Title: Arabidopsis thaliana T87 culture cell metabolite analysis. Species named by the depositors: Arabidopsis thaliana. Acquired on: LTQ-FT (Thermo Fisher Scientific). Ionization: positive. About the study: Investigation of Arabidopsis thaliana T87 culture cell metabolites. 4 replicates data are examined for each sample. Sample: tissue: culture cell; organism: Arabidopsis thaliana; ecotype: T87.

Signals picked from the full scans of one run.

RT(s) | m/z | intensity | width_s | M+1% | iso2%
47 | 223.473 | 2.5e2 | 28 | - | -
75 | 223.474 | 2.7e2 | 56 | - | -
133 | 223.472 | 2.3e2 | 23 | - | -
133 | 223.473 | 1.9e2 | 23 | - | -
173 | 223.473 | 2.6e2 | 25 | - | -
203 | 223.470 | 2.2e2 | 25 | - | -
226 | 223.470 | 2.7e2 | 58 | - | -
251 | 223.470 | 2.7e2 | 25 | - | -
303 | 266.016 | 3.4e4 | 6 | - | -
305 | 208.040 | 5.3e4 | 4 | - | -
306 | 280.990 | 4.0e4 | 7 | - | -
306 | 410.952 | 3.6e4 | 9 | - | -
307 | 296.971 | 4.4e4 | 18 | - | -
310 | 257.977 | 4.7e4 | 8 | - | -
312 | 333.159 | 5.0e4 | 23 | - | -
314 | 317.180 | 4.2e4 | 6 | - | -
316 | 241.999 | 4.5e4 | 22 | - | -
318 | 294.260 | 3.5e4 | 19 | - | -
318 | 223.468 | 2.8e4 | 9 | - | -
319 | 317.181 | 5.5e4 | 5 | - | -
320 | 280.990 | 3.6e4 | 9 | - | -
324 | 317.181 | 4.2e4 | 7 | - | -
327 | 296.970 | 3.5e4 | 7 | - | -
328 | 223.468 | 2.3e4 | 7 | - | -
329 | 213.019 | 3.5e4 | 4 | - | -
332 | 266.232 | 1.7e4 | 4 | - | -
333 | 249.206 | 5.6e4 | 5 | - | -
335 | 271.188 | 1.8e4 | 6 | - | -
335 | 266.232 | 1.4e4 | 4 | - | -
337 | 288.165 | 2.7e4 | 20 | - | -
337 | 245.115 | 2.7e4 | 6 | - | -
338 | 289.160 | 2.4e4 | 14 | - | -
339 | 678.707 | 2.0e4 | 7 | - | -
340 | 287.159 | 4.9e4 | 15 | - | -
340 | 696.680 | 2.8e4 | 9 | - | -
340 | 864.602 | 2.7e4 | 7 | - | -
340 | 612.718 | 2.6e4 | 7 | - | -
340 | 245.115 | 2.1e4 | 12 | - | -
341 | 694.682 | 5.5e4 | 8 | - | -
341 | 610.720 | 4.7e4 | 9 | - | -
341 | 796.615 | 4.6e4 | 7 | - | -
341 | 780.641 | 3.3e4 | 7 | - | -
341 | 946.566 | 3.2e4 | 6 | - | -
341 | 948.562 | 2.9e4 | 5 | - | -
341 | 710.635 | 1.2e4 | 6 | - | -
342 | 794.617 | 5.6e4 | 8 | - | -
342 | 862.605 | 3.9e4 | 7 | - | -
342 | 442.797 | 3.8e4 | 8 | - | -
342 | 528.756 | 2.6e4 | 9 | - | -
342 | 444.795 | 2.2e4 | 4 | - | -
342 | 1048.496 | 1.9e4 | 5 | - | -
342 | 884.544 | 1.4e4 | 5 | - | -
343 | 712.654 | 5.3e4 | 8 | - | -
343 | 778.643 | 4.3e4 | 8 | - | -
343 | 878.578 | 3.9e4 | 8 | - | -
343 | 880.575 | 3.5e4 | 7 | - | -
343 | 964.536 | 3.4e4 | 5 | - | -
343 | 292.844 | 3.2e4 | 7 | - | -
343 | 358.835 | 2.7e4 | 9 | - | -
343 | 962.540 | 2.6e4 | 8 | - | -
343 | 829.609 | 2.0e4 | 5 | - | -
343 | 374.803 | 1.7e4 | 8 | - | -
344 | 460.769 | 4.6e4 | 7 | - | -
344 | 206.886 | 2.9e4 | 17 | - | -
344 | 542.720 | 2.4e4 | 6 | - | -
345 | 376.807 | 3.5e4 | 10 | - | -
345 | 274.873 | 2.4e4 | 6 | - | -
345 | 458.762 | 1.7e4 | 10 | - | -
346 | 952.510 | 3.2e4 | 5 | - | -
346 | 292.846 | 3.1e4 | 11 | - | -
346 | 770.611 | 2.3e4 | 4 | - | -
346 | 768.615 | 1.9e4 | 5 | - | -
346 | 288.166 | 1.9e4 | 7 | - | -
348 | 364.780 | 5.3e4 | 7 | - | -
349 | 774.560 | 5.1e4 | 9 | - | -
349 | 690.598 | 4.7e4 | 9 | - | -
349 | 844.544 | 1.6e4 | 5 | - | -
349 | 850.490 | 4.2e4 | 6 | - | -
350 | 280.818 | 5.3e4 | 11 | - | -
350 | 524.672 | 5.0e4 | 5 | - | -
350 | 766.528 | 5.0e4 | 5 | - | -
350 | 682.567 | 4.7e4 | 5 | - | -
350 | 680.569 | 3.6e4 | 4 | - | -
350 | 768.526 | 3.6e4 | 8 | - | -
350 | 684.564 | 3.3e4 | 4 | - | -
350 | 936.446 | 3.3e4 | 5 | - | -
350 | 934.450 | 3.0e4 | 6 | - | -
350 | 440.710 | 2.7e4 | 6 | - | -
350 | 926.419 | 2.6e4 | 5 | - | -
350 | 756.498 | 2.4e4 | 4 | - | -
350 | 289.160 | 1.0e4 | 8 | - | -
351 | 522.675 | 5.7e4 | 6 | - | -
351 | 450.739 | 4.7e4 | 10 | - | -
351 | 852.487 | 3.7e4 | 5 | - | -
351 | 438.713 | 3.4e4 | 5 | - | -
351 | 694.594 | 3.4e4 | 7 | - | -
351 | 1028.442 | 3.1e4 | 6 | - | -
351 | 764.531 | 2.7e4 | 4 | - | -
352 | 860.517 | 5.4e4 | 9 | - | -
352 | 778.554 | 3.9e4 | 5 | - | -
352 | 858.520 | 3.4e4 | 9 | - | -
352 | 946.477 | 3.3e4 | 5 | - | -
352 | 610.632 | 3.0e4 | 5 | - | -
352 | 862.515 | 2.9e4 | 11 | - | -
352 | 208.884 | 1.5e4 | 15 | - | -
352 | 448.733 | 1.4e4 | 6 | - | -
353 | 944.478 | 5.0e4 | 5 | - | -
353 | 704.622 | 4.8e4 | 4 | - | -
353 | 702.604 | 1.4e4 | 8 | - | -
354 | 292.845 | 5.2e4 | 6 | - | -
354 | 290.844 | 5.1e4 | 5 | - | -
354 | 376.807 | 4.8e4 | 5 | - | -
354 | 962.539 | 4.8e4 | 4 | - | -
354 | 788.584 | 4.7e4 | 5 | - | -
354 | 872.546 | 4.4e4 | 4 | - | -
354 | 458.762 | 3.3e4 | 4 | - | -
354 | 374.803 | 3.0e4 | 5 | - | -
354 | 620.661 | 2.9e4 | 7 | - | -
354 | 956.507 | 2.7e4 | 5 | - | -
354 | 206.884 | 2.1e4 | 7 | - | -
355 | 223.470 | 1.8e4 | 8 | - | -
357 | 310.259 | 3.8e4 | 11 | - | -
357 | 266.159 | 3.3e4 | 3 | - | -
358 | 302.988 | 2.9e4 | 9 | - | -
359 | 266.159 | 5.5e4 | 5 | - | -
359 | 219.025 | 1.5e4 | 11 | - | -
361 | 294.263 | 2.8e4 | 4 | - | -
361 | 324.274 | 1.3e4 | 5 | - | -
362 | 309.057 | 1.6e4 | 5 | - | -
363 | 338.254 | 4.7e4 | 7 | - | -
363 | 527.149 | 3.0e4 | 5 | - | -
363 | 369.058 | 2.2e4 | 4 | - | -
363 | 432.172 | 2.1e4 | 5 | - | -
364 | 293.146 | 4.0e4 | 5 | - | -
364 | 249.206 | 2.3e4 | 5 | - | -
365 | 223.468 | 9.6e3 | 10 | - | -
365 | 338.249 | 7.0e3 | 6 | - | -
366 | 489.193 | 1.8e4 | 6 | - | -
366 | 381.074 | 1.4e4 | 13 | - | -
366 | 409.075 | 8.9e3 | 6 | - | -
367 | 381.080 | 5.5e4 | 18 | - | -
367 | 219.026 | 4.6e4 | 5 | - | -
367 | 309.058 | 1.8e4 | 6 | - | -
367 | 399.139 | 1.2e4 | 10 | - | -
368 | 814.283 | 3.7e4 | 8 | 40 | -
368 | 295.111 | 2.2e4 | 7 | - | -
368 | 243.183 | 1.5e4 | 4 | - | -
368 | 418.156 | 1.1e4 | 8 | - | -
369 | 219.027 | 2.5e4 | 6 | - | -
370 | 371.026 | 9.7e3 | 6 | - | -
370 | 354.213 | 1.3e4 | 6 | - | -
371 | 328.124 | 5.0e4 | 11 | - | -
371 | 245.088 | 1.1e4 | 7 | - | -
371 | 543.119 | 1.1e4 | 7 | - | -
371 | 480.114 | 8.4e3 | 5 | - | -
372 | 326.116 | 1.8e4 | 5 | - | -
372 | 396.253 | 9.4e3 | 5 | - | -
373 | 328.120 | 1.3e4 | 7 | - | -
373 | 245.089 | 1.3e4 | 6 | - | -
373 | 1070.319 | 1.2e4 | 8 | - | -
373 | 382.083 | 1.2e4 | 8 | - | -
373 | 326.111 | 9.0e3 | 4 | - | -
373 | 490.192 | 6.3e3 | 7 | - | -
374 | 1179.418 | 2.7e4 | 7 | 64 | -
374 | 294.263 | 1.7e4 | 6 | - | -
374 | 326.115 | 1.6e4 | 10 | - | -
375 | 251.123 | 2.2e4 | 5 | - | -
375 | 284.133 | 2.0e4 | 11 | - | -
376 | 564.192 | 1.4e4 | 10 | - | -
377 | 563.230 | 2.1e4 | 7 | - | -
377 | 310.222 | 1.9e4 | 9 | - | -
377 | 282.605 | 1.9e4 | 7 | - | -
377 | 564.167 | 1.2e4 | 7 | - | -
377 | 564.180 | 1.2e4 | 7 | - | -
377 | 564.104 | 8.7e3 | 6 | - | -
378 | 260.112 | 3.7e4 | 6 | - | -
378 | 227.557 | 3.1e4 | 11 | - | -
378 | 960.286 | 2.0e4 | 9 | - | -
378 | 440.146 | 1.9e4 | 6 | - | -
378 | 352.265 | 1.9e4 | 10 | - | -
378 | 295.115 | 1.6e4 | 9 | - | -
378 | 290.422 | 1.1e4 | 7 | - | -
379 | 871.239 | 5.3e4 | 7 | 37 | -
379 | 435.635 | 4.0e4 | 7 | 62 | -
379 | 260.113 | 3.5e4 | 6 | - | -
379 | 980.328 | 2.9e4 | 7 | - | -
379 | 260.110 | 2.4e4 | 6 | - | -
379 | 227.556 | 2.4e4 | 10 | - | -
379 | 608.241 | 2.3e4 | 9 | - | -
379 | 260.115 | 1.9e4 | 6 | - | -
379 | 435.640 | 1.5e4 | 7 | - | -
379 | 506.209 | 1.4e4 | 5 | - | -
380 | 455.122 | 5.2e4 | 13 | - | -
380 | 1396.527 | 3.4e4 | 4 | - | -
380 | 435.629 | 1.8e4 | 7 | - | -
380 | 490.191 | 1.3e4 | 5 | - | -
381 | 1068.384 | 4.9e4 | 9 | 47 | -
381 | 906.331 | 4.2e4 | 10 | - | -
381 | 227.558 | 3.6e4 | 12 | - | -
381 | 850.340 | 2.7e4 | 7 | - | -
